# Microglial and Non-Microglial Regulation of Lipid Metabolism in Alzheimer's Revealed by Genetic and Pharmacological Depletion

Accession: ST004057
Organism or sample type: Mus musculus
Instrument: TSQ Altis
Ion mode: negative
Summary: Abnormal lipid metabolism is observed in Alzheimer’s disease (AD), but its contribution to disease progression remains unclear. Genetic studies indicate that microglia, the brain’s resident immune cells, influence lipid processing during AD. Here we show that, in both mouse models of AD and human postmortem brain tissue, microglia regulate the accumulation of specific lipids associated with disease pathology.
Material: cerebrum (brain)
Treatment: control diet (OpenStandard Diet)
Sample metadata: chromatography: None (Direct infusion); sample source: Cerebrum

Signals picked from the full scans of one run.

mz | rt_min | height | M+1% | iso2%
995.4 | 0.27 | 2.3e4 | - | -
850.2 | 0.27 | 2.2e4 | - | -
956.5 | 0.27 | 1.9e4 | - | -
852.5 | 0.27 | 1.7e4 | - | -
931.3 | 0.27 | 1.7e4 | - | -
732.1 | 0.27 | 1.6e4 | - | -
831.2 | 0.28 | 3.6e4 | - | -
805.2 | 0.28 | 3.2e4 | - | -
864.4 | 0.28 | 3.2e4 | - | -
889.4 | 0.28 | 2.8e4 | - | -
911.1 | 0.28 | 2.7e4 | - | -
765.4 | 0.28 | 2.7e4 | - | -
918.2 | 0.28 | 2.5e4 | - | -
983.5 | 0.28 | 1.9e4 | - | -
856.1 | 0.28 | 1.6e4 | - | -
809.9 | 0.29 | 2.7e4 | - | -
999.4 | 0.29 | 2.4e4 | - | -
798.0 | 0.29 | 2.1e4 | - | -
755.3 | 0.29 | 1.4e4 | - | -
786.0 | 0.29 | 1.4e4 | - | -
758.8 | 0.31 | 2.9e4 | - | -
742.3 | 0.31 | 2.3e4 | - | -
636.2 | 0.31 | 1.8e4 | - | -
670.2 | 0.31 | 1.4e4 | - | -
639.2 | 0.32 | 3.1e4 | - | -
991.6 | 0.32 | 2.9e4 | - | -
976.8 | 0.32 | 2.3e4 | - | -
634.0 | 0.32 | 2.3e4 | - | -
878.0 | 0.32 | 2.1e4 | - | -
981.5 | 0.32 | 1.9e4 | - | -
949.5 | 0.32 | 1.4e4 | - | -
706.2 | 0.32 | 1.2e4 | - | -
959.2 | 0.33 | 3.6e4 | - | -
970.3 | 0.33 | 2.5e4 | - | -
871.9 | 0.33 | 1.3e4 | - | -
905.9 | 0.35 | 5.1e4 | - | -
694.7 | 0.35 | 4.1e4 | - | -
951.4 | 0.35 | 3.8e4 | - | -
665.3 | 0.35 | 3.2e4 | - | -
986.5 | 0.35 | 3.0e4 | - | -
